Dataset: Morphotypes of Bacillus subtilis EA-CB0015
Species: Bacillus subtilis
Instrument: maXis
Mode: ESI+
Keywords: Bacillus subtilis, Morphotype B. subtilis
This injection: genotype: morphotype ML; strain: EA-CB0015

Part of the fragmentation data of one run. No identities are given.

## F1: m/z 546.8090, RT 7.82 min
132.100 35
133.104 100
134.103 31
149.096 38
213.146 31
425.207 30
483.197 41
485.207 38
512.210 32
536.212 30

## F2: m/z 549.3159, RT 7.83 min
102.058 8
156.140 7
239.134 6
316.085 7
402.221 6
425.200 7
483.219 7
484.238 7
485.212 7
549.315 100

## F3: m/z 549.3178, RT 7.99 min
213.155 7
235.221 8
276.226 7
284.128 7
401.235 7
425.196 7
427.199 9
465.228 8
497.197 11
549.317 100

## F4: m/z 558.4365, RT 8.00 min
102.096 3
256.263 100
257.266 17
558.435 31

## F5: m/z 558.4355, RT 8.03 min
256.263 100
257.265 18
558.436 32

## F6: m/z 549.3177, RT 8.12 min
125.098 5
151.074 5
203.098 5
234.088 5
291.158 5
401.231 11
402.232 14
425.200 5
547.414 8
549.319 100

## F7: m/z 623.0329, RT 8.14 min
393.970 24
413.978 15
415.971 16
455.988 22
475.992 26
477.989 40
540.007 100
541.010 13
558.015 32
623.032 85

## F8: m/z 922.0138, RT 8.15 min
111.087 5
211.090 6
227.107 5
305.964 4
393.292 5
533.194 4
549.319 18
565.393 4
676.419 4
922.013 100

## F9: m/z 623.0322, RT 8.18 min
331.952 15
393.971 25
413.976 16
415.974 15
455.987 20
475.993 29
477.989 41
540.007 100
558.016 40
623.031 88

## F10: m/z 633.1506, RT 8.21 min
223.061 16
225.045 10
225.060 13
285.011 8
287.008 9
299.058 15
301.056 16
356.074 8
357.070 15
633.152 100

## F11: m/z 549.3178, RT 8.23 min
97.071 3
179.063 4
285.138 4
289.028 3
315.153 3
345.157 3
401.184 3
401.225 9
402.222 3
549.316 100

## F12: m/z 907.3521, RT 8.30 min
119.090 1
120.093 1
284.822 1
415.137 1
515.195 1
690.251 1
808.331 1
886.380 3
887.378 1
907.353 100

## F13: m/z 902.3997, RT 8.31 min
119.087 51
571.173 16
689.233 33
690.248 24
767.286 71
768.304 27
807.323 27
885.366 100
886.383 47
887.375 19

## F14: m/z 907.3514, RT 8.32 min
95.090 6
119.089 7
124.090 7
181.093 5
215.054 5
226.970 5
248.174 6
515.203 7
563.226 6
907.351 100

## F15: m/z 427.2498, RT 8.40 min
197.014 60
198.991 40
213.006 83
217.000 36
229.003 100
231.018 39
233.000 64
247.011 100
248.990 33
427.251 61

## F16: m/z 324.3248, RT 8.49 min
100.120 4
115.043 3
156.145 3
163.116 4
179.154 4
207.110 4
233.902 5
258.898 4
324.325 100

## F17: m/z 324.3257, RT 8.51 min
137.067 9
149.131 5
153.060 5
159.114 5
251.917 7
305.210 5
311.112 5
324.324 100

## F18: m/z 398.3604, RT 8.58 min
100.079 14
107.092 5
128.073 100
129.077 16
149.058 5
159.119 4
204.979 5
207.105 6
210.173 5
243.929 6

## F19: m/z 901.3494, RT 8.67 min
99.029 100
119.089 88
275.083 22
315.114 25
391.110 31
393.158 89
394.163 25
509.188 22
783.267 30
901.345 80

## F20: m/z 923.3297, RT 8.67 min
99.029 3
120.093 3
415.137 4
531.168 70
532.174 15
533.180 7
534.182 3
637.349 4
789.979 2
923.328 100

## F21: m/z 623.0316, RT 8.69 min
331.953 13
393.969 23
413.976 12
415.970 13
455.985 19
475.993 20
477.988 40
540.006 100
558.015 26
623.031 85

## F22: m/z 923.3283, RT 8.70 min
415.160 30
415.193 35
416.171 31
417.177 23
473.246 45
527.284 23
528.308 35
531.165 41
677.996 24
923.331 100

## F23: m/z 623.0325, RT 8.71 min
393.970 30
413.976 16
415.973 19
455.986 21
475.992 24
477.989 44
540.005 100
541.008 14
558.016 37
623.030 85

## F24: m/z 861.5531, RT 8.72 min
163.114 11
219.175 10
415.173 100
416.178 27
471.236 71
472.240 17
527.300 72
528.301 20
563.220 15
675.352 13

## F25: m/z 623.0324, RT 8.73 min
331.952 10
393.969 21
413.978 17
415.971 12
455.985 21
475.994 24
477.988 38
540.006 100
558.016 28
623.033 87

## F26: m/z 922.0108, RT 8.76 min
149.058 6
259.168 8
261.179 6
415.180 18
416.179 15
471.243 12
472.245 9
563.239 10
676.366 6
922.017 100

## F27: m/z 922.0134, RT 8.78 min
149.048 6
261.145 8
268.129 6
384.126 5
415.165 11
471.243 10
472.243 7
528.304 11
620.287 7
922.010 100

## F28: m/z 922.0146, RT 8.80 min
99.035 5
190.905 7
415.172 9
416.180 7
471.227 7
527.296 11
528.307 5
675.347 5
789.997 8
922.016 100

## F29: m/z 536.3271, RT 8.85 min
253.043 100
254.045 12
282.278 19
283.283 8
309.104 94
310.104 19
327.122 10
365.165 98
366.169 29
421.229 8

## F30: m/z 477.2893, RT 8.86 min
147.117 9
177.010 4
253.043 100
254.047 15
271.050 7
309.103 47
310.106 11
327.114 4
365.166 17
366.174 6
